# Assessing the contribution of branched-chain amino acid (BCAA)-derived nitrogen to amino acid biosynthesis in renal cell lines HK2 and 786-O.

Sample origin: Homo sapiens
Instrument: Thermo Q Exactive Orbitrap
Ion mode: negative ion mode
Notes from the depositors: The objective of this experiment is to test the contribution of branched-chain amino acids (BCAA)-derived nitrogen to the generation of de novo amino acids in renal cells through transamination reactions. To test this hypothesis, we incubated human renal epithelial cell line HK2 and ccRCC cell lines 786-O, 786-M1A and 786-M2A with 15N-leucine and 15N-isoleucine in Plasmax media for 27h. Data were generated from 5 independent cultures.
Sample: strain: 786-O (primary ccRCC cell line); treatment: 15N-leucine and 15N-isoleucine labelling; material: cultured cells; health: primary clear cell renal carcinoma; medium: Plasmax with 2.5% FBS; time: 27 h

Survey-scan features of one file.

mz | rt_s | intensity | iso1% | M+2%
192.911 | 528 | 8.1e4 | - | -
358.134 | 528 | 7.5e4 | - | -
118.047 | 528 | 7.5e4 | - | -
383.113 | 528 | 5.0e4 | - | -
212.834 | 529 | 4.4e5 | - | -
369.992 | 529 | 4.1e5 | 13 | 15
293.014 | 529 | 2.1e5 | 19 | -
294.012 | 529 | 1.7e5 | - | -
132.923 | 529 | 1.2e5 | - | -
351.982 | 529 | 9.1e4 | - | -
166.051 | 529 | 8.1e4 | - | -
335.935 | 529 | 6.5e4 | - | -
328.124 | 529 | 6.2e4 | - | -
139.022 | 529 | 6.1e4 | - | -
287.029 | 529 | 5.3e4 | - | -
392.993 | 531 | 6.7e4 | - | -
375.928 | 531 | 6.1e4 | - | -
119.048 | 531 | 5.3e4 | - | -
327.021 | 531 | 5.2e4 | - | -
126.011 | 532 | 2.8e5 | - | -
207.102 | 532 | 1.5e5 | - | -
290.087 | 532 | 1.1e5 | - | -
210.980 | 532 | 5.4e4 | - | -
308.098 | 533 | 3.1e5 | 20 | -
94.993 | 533 | 7.5e4 | - | -
211.133 | 533 | 7.2e4 | - | -
313.050 | 533 | 5.4e4 | - | -
124.001 | 534 | 4.8e5 | - | -
272.999 | 534 | 4.0e5 | - | -
124.121 | 534 | 1.3e5 | - | -
167.057 | 534 | 1.2e5 | - | -
306.066 | 534 | 7.3e4 | - | -
286.977 | 534 | 6.7e4 | - | -
118.064 | 534 | 5.8e4 | - | -
419.995 | 534 | 4.8e4 | - | -
103.999 | 536 | 4.8e5 | - | -
334.080 | 536 | 1.8e5 | - | -
123.999 | 536 | 1.7e5 | - | -
219.207 | 536 | 6.6e4 | - | -
138.019 | 537 | 7.0e5 | - | -
124.002 | 537 | 6.8e5 | - | -
123.993 | 537 | 4.2e5 | - | -
417.999 | 537 | 3.2e5 | - | -
124.019 | 537 | 2.8e5 | - | -
377.945 | 537 | 2.2e5 | - | -
141.092 | 537 | 1.1e5 | - | -
711.991 | 537 | 1.0e5 | - | -
376.948 | 538 | 2.7e5 | - | -
564.995 | 538 | 2.2e5 | - | -
106.980 | 538 | 1.0e5 | - | -
121.991 | 538 | 8.8e4 | - | -
113.060 | 538 | 8.3e4 | - | -
624.064 | 538 | 8.0e4 | - | -
299.976 | 538 | 7.9e4 | - | -
415.101 | 538 | 7.8e4 | - | -
382.047 | 538 | 5.9e4 | - | -
163.999 | 539 | 7.3e5 | - | -
84.009 | 539 | 4.2e5 | - | -
79.957 | 539 | 3.0e5 | - | -
85.029 | 539 | 2.5e5 | - | -
357.938 | 539 | 2.3e5 | - | -
401.945 | 539 | 1.4e5 | - | -
197.975 | 539 | 1.2e5 | - | -
171.847 | 539 | 7.0e4 | - | -
229.971 | 539 | 6.4e4 | - | -
89.043 | 539 | 4.9e4 | - | -
523.028 | 539 | 4.8e4 | - | -
252.168 | 539 | 4.7e4 | - | -
207.989 | 541 | 2.8e5 | - | -
521.032 | 541 | 2.7e5 | - | -
128.035 | 541 | 2.3e5 | - | -
499.050 | 541 | 1.8e5 | - | -
668.028 | 541 | 1.6e5 | - | -
690.011 | 541 | 1.2e5 | - | -
301.071 | 541 | 8.8e4 | - | -
362.138 | 541 | 8.2e4 | - | -
749.078 | 541 | 6.9e4 | - | -
433.112 | 541 | 4.8e4 | - | -
125.006 | 542 | 8.0e5 | - | -
103.999 | 542 | 4.8e5 | - | -
90.971 | 542 | 4.7e5 | - | -
335.094 | 542 | 1.6e5 | - | -
79.956 | 542 | 1.5e5 | - | -
646.047 | 542 | 1.3e5 | - | -
223.133 | 542 | 9.0e4 | - | -
94.993 | 542 | 8.5e4 | - | -
75.008 | 542 | 7.5e4 | - | -
227.128 | 542 | 6.3e4 | - | -
345.096 | 542 | 4.9e4 | - | -
124.002 | 543 | 7.9e5 | - | -
124.011 | 543 | 5.3e5 | 17 | -
96.969 | 543 | 5.1e5 | - | -
299.968 | 543 | 4.1e5 | - | -
125.004 | 543 | 3.7e5 | - | -
479.922 | 543 | 1.0e5 | - | -
219.163 | 543 | 9.4e4 | - | -
153.071 | 543 | 7.2e4 | - | -
396.017 | 543 | 7.0e4 | - | -
199.133 | 543 | 6.2e4 | - | -
167.996 | 543 | 4.9e4 | - | -
